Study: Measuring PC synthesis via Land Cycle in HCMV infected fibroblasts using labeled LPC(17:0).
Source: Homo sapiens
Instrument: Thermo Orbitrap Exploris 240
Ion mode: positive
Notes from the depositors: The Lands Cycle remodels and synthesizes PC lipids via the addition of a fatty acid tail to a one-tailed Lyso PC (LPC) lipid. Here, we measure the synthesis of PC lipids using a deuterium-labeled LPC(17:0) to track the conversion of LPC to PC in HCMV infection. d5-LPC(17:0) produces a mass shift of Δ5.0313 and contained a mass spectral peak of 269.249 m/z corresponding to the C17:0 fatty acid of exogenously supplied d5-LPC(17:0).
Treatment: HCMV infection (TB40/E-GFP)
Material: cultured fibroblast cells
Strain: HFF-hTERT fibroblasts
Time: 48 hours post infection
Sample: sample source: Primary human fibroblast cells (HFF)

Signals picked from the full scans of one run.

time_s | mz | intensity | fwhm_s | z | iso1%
549 | 834.6341 | 5.8e4 | 7 | - | -
550 | 649.5916 | 2.5e5 | 5 | 1 | 49
550 | 767.7228 | 2.1e5 | 3 | 1 | 55
550 | 666.6030 | 2.1e5 | 7 | 1 | 48
550 | 689.5843 | 1.2e5 | 3 | - | -
550 | 688.5847 | 8.6e4 | 3 | - | -
550 | 683.6290 | 6.9e4 | 3 | - | -
550 | 856.7336 | 5.5e4 | 9 | - | -
551 | 631.6132 | 7.0e4 | 3 | - | -
551 | 451.3612 | 6.1e4 | 19 | - | -
551 | 870.6935 | 3.7e5 | 19 | 1 | 60
552 | 906.2580 | 6.3e5 | 4 | 1 | 81
552 | 620.6338 | 4.6e5 | 4 | 1 | 45
552 | 803.6715 | 8.4e4 | 21 | - | -
552 | 642.6158 | 6.6e4 | 3 | - | -
552 | 882.6935 | 6.3e4 | 24 | - | -
552 | 721.7544 | 6.1e4 | 4 | - | -
553 | 660.6264 | 2.7e5 | 3 | 1 | 44
553 | 739.7648 | 1.4e5 | 3 | - | -
553 | 946.6859 | 9.4e4 | 6 | 1 | 51
553 | 875.7253 | 7.0e4 | 13 | - | -
553 | 738.5427 | 5.5e4 | 5 | - | -
554 | 852.6442 | 1.3e5 | 7 | 1 | 48
554 | 724.5271 | 8.9e4 | 6 | - | -
554 | 654.6031 | 6.8e4 | 7 | - | -
554 | 659.5583 | 6.0e4 | 4 | - | -
555 | 830.6627 | 3.0e5 | 7 | 1 | 55
555 | 853.6865 | 9.3e4 | 21 | - | -
555 | 646.6496 | 7.0e4 | 3 | - | -
556 | 664.6600 | 6.9e5 | 4 | 1 | 55
556 | 686.6418 | 1.5e5 | 5 | - | -
556 | 765.7799 | 8.5e4 | 3 | - | -
556 | 750.5428 | 7.4e4 | 6 | - | -
556 | 876.7275 | 6.9e4 | 7 | - | -
557 | 676.6402 | 6.7e5 | 4 | 1 | 41
557 | 737.7488 | 4.7e5 | 4 | 1 | 47
557 | 614.6229 | 3.6e5 | 4 | 1 | 38
557 | 688.5999 | 3.2e5 | 4 | 1 | 51
557 | 776.7640 | 1.7e5 | 5 | - | -
557 | 694.6815 | 1.6e5 | 4 | 1 | 59
557 | 740.6135 | 1.5e5 | 4 | 1 | 45
557 | 675.6453 | 1.4e5 | 4 | - | -
557 | 709.7176 | 1.3e5 | 4 | - | -
557 | 763.7448 | 1.2e5 | 4 | 1 | 66
557 | 694.6509 | 1.2e5 | 3 | 1 | 34
557 | 716.6324 | 1.2e5 | 3 | - | -
557 | 791.7758 | 1.1e5 | 3 | 1 | 68
557 | 828.6834 | 1.0e5 | 27 | 1 | 68
557 | 795.7708 | 1.0e5 | 3 | - | -
557 | 749.7487 | 1.0e5 | 5 | - | -
557 | 697.6266 | 9.7e4 | 3 | - | -
557 | 723.7331 | 8.9e4 | 3 | - | -
557 | 690.6557 | 8.9e4 | 4 | - | -
557 | 714.5964 | 8.7e4 | 3 | - | -
557 | 735.7135 | 8.3e4 | 3 | - | -
557 | 754.5743 | 6.7e4 | 5 | - | -
558 | 852.6829 | 1.7e5 | 21 | - | -
558 | 1048.8138 | 8.1e4 | 3 | - | -
558 | 1062.9020 | 7.6e4 | 3 | - | -
558 | 730.5737 | 7.0e4 | 11 | - | -
558 | 910.6858 | 6.1e4 | 4 | - | -
558 | 758.6055 | 5.8e4 | 11 | - | -
559 | 679.4302 | 2.4e5 | 5 | 1 | 51
559 | 780.5503 | 1.9e5 | 4 | 1 | 53
559 | 831.7321 | 1.4e5 | 14 | 1 | 76
559 | 768.6706 | 7.2e4 | 11 | - | -
559 | 897.7122 | 6.0e4 | 26 | - | -
559 | 846.6716 | 5.3e4 | 25 | - | -
559 | 660.5926 | 5.2e4 | 16 | - | -
560 | 698.6416 | 5.0e5 | 4 | 1 | 55
560 | 777.7799 | 2.0e5 | 3 | 1 | 54
560 | 605.5481 | 2.1e5 | 5 | - | -
560 | 752.6755 | 1.9e5 | 5 | 1 | 40
560 | 565.5553 | 1.9e5 | 4 | - | -
560 | 583.5657 | 1.5e5 | 4 | 1 | 45
560 | 692.6182 | 9.4e4 | 4 | - | -
560 | 879.7017 | 8.8e4 | 21 | - | -
560 | 684.6858 | 7.5e4 | 3 | - | -
560 | 556.5296 | 7.2e4 | 4 | - | -
560 | 803.7764 | 5.5e4 | 3 | - | -
561 | 691.5266 | 2.8e5 | 7 | 1 | 46
561 | 697.6080 | 1.8e5 | 5 | - | -
561 | 653.5708 | 1.1e5 | 4 | - | -
561 | 896.7093 | 1.1e5 | 19 | - | -
561 | 743.5402 | 1.1e5 | 5 | - | -
561 | 462.2657 | 8.0e4 | 7 | - | -
561 | 920.7090 | 6.9e4 | 16 | - | -
562 | 580.6024 | 1.4e5 | 4 | 1 | 45
563 | 770.7025 | 3.9e5 | 4 | 1 | 55
563 | 625.5762 | 3.2e5 | 4 | 1 | 46
563 | 1300.1229 | 2.5e5 | 4 | 1 | 90
563 | 686.6090 | 2.3e5 | 5 | 1 | 42
563 | 783.5324 | 2.0e5 | 5 | 1 | 46
563 | 843.7303 | 2.0e5 | 13 | 1 | 52
563 | 732.5352 | 1.8e5 | 4 | 1 | 49
563 | 784.7181 | 1.5e5 | 4 | - | -
563 | 878.6987 | 1.4e5 | 23 | - | -
563 | 620.5609 | 1.4e5 | 3 | - | -
563 | 713.5464 | 9.4e4 | 4 | - | -
563 | 699.2547 | 8.7e4 | 54 | - | -
563 | 814.7098 | 6.0e4 | 3 | - | -
563 | 863.7245 | 5.8e4 | 12 | - | -
563 | 435.3217 | 5.3e4 | 21 | - | -
564 | 715.5451 | 5.6e5 | 4 | 1 | 46
564 | 698.6647 | 4.4e5 | 4 | 1 | 48
564 | 669.6134 | 3.4e5 | 4 | - | -
564 | 724.6807 | 3.1e5 | 4 | 1 | 46
564 | 1267.1716 | 2.7e5 | 3 | - | -
564 | 705.5164 | 2.2e5 | 5 | 1 | 42
564 | 1037.8346 | 2.1e5 | 4 | 1 | 53
564 | 656.6182 | 1.7e5 | 4 | 1 | 58
564 | 691.5641 | 1.5e5 | 6 | 1 | 60
564 | 685.6165 | 1.4e5 | 25 | - | -
564 | 769.7067 | 1.2e5 | 6 | - | -
564 | 735.5717 | 1.0e5 | 3 | - | -
564 | 777.5154 | 1.0e5 | 3 | - | -
564 | 728.6555 | 6.5e4 | 3 | - | -
564 | 402.2083 | 5.5e4 | 25 | - | -
564 | 884.7092 | 1.1e5 | 20 | - | -
564 | 832.7013 | 7.6e4 | 4 | - | -
564 | 225.1961 | 7.2e4 | 35 | - | -
564 | 921.7126 | 5.5e4 | 11 | - | -
564 | 762.6005 | 5.3e4 | 7 | - | -
564 | 851.5190 | 5.2e4 | 3 | - | -
565 | 846.2912 | 3.0e5 | 4 | 1 | 79
565 | 656.6311 | 9.2e4 | 3 | - | -
565 | 822.6718 | 6.5e4 | 21 | - | -
565 | 738.5431 | 6.0e4 | 6 | - | -
565 | 834.5224 | 5.3e4 | 26 | - | -
566 | 634.6494 | 5.4e5 | 5 | 1 | 48
566 | 674.6416 | 3.5e5 | 4 | 1 | 47
566 | 753.7800 | 1.5e5 | 3 | 1 | 60
566 | 858.6936 | 1.2e5 | 19 | 1 | 68
566 | 928.7585 | 7.8e4 | 13 | - | -
566 | 668.6181 | 5.6e4 | 6 | - | -
567 | 779.7761 | 5.6e4 | 3 | - | -
569 | 885.7125 | 7.2e4 | 20 | - | -
569 | 678.6756 | 1.0e5 | 4 | 1 | 60
569 | 660.6655 | 5.9e4 | 4 | - | -
570 | 686.6418 | 5.9e5 | 4 | 1 | 47
570 | 696.6133 | 1.4e5 | 9 | 1 | 47
570 | 814.6679 | 6.6e4 | 7 | 1 | 50
570 | 385.3466 | 5.7e4 | 4 | - | -
571 | 980.2769 | 5.4e5 | 3 | 1 | 91
571 | 765.7801 | 3.2e5 | 4 | 1 | 55
571 | 751.7641 | 7.3e4 | 3 | - | -
571 | 929.7619 | 6.0e4 | 11 | - | -
571 | 690.6559 | 5.6e4 | 4 | - | -
572 | 855.7021 | 6.7e4 | 28 | - | -
573 | 672.6654 | 5.6e4 | 3 | - | -
573 | 840.6830 | 5.3e4 | 32 | - | -
574 | 690.6753 | 8.2e4 | 4 | - | -
574 | 768.7069 | 3.3e5 | 5 | 1 | 49
574 | 854.6989 | 9.2e4 | 26 | - | -
574 | 780.7069 | 8.6e4 | 12 | 1 | 48
575 | 703.5844 | 7.2e5 | 5 | 1 | 50
575 | 537.4877 | 1.5e5 | 4 | 1 | 33
575 | 719.5580 | 8.3e4 | 5 | - | -
576 | 608.5976 | 2.2e5 | 7 | 1 | 46
576 | 856.7155 | 7.6e4 | 33 | - | -
577 | 709.7175 | 1.6e5 | 6 | 1 | 50
577 | 324.3260 | 7.6e4 | 7 | - | -
577 | 974.7171 | 6.2e4 | 4 | - | -
577 | 630.5793 | 6.0e4 | 6 | - | -
578 | 699.5959 | 8.6e4 | 3 | - | -
578 | 880.7144 | 7.4e4 | 35 | - | -
579 | 688.6574 | 1.2e5 | 4 | 1 | 60
579 | 648.6652 | 9.6e4 | 4 | - | -
580 | 666.6758 | 4.3e5 | 4 | 1 | 49
580 | 830.6991 | 1.1e5 | 25 | 1 | 52
580 | 767.7956 | 6.6e4 | 3 | - | -
582 | 873.7126 | 9.6e4 | 21 | 1 | 34
583 | 930.7742 | 6.3e4 | 16 | 1 | 55
583 | 904.7589 | 6.8e4 | 15 | - | -
584 | 660.6651 | 3.3e5 | 4 | 1 | 51
584 | 678.6755 | 3.3e5 | 4 | 1 | 41
584 | 872.7094 | 1.8e5 | 22 | - | -
584 | 700.6572 | 1.7e5 | 5 | 1 | 53
584 | 779.7956 | 1.1e5 | 4 | 1 | 45
584 | 857.7195 | 5.4e4 | 14 | - | -
587 | 920.3098 | 1.6e5 | 4 | 1 | 73
587 | 899.7280 | 9.3e4 | 21 | 1 | 41
589 | 898.7247 | 1.6e5 | 18 | - | -
589 | 780.7068 | 1.1e5 | 6 | 1 | 56
589 | 628.6023 | 5.7e4 | 4 | - | -
590 | 768.7068 | 5.7e5 | 5 | 1 | 59
590 | 1054.2957 | 4.8e5 | 4 | 1 | 85
590 | 740.6757 | 4.5e5 | 7 | 1 | 50
590 | 509.4563 | 3.8e5 | 6 | 1 | 31
590 | 719.5580 | 2.0e5 | 5 | 1 | 42
590 | 754.7275 | 1.3e5 | 5 | 1 | 45
590 | 725.6390 | 1.1e5 | 5 | 1 | 38
590 | 668.6549 | 8.6e4 | 3 | - | -
590 | 771.5715 | 8.5e4 | 5 | - | -
590 | 681.6022 | 5.7e4 | 4 | - | -
591 | 635.5970 | 2.9e5 | 3 | 1 | 40
591 | 537.4876 | 2.5e5 | 6 | 1 | 33
591 | 584.5611 | 2.4e5 | 5 | 1 | 41
591 | 675.5892 | 1.9e5 | 5 | 1 | 49
591 | 670.6339 | 1.3e5 | 4 | 1 | 50
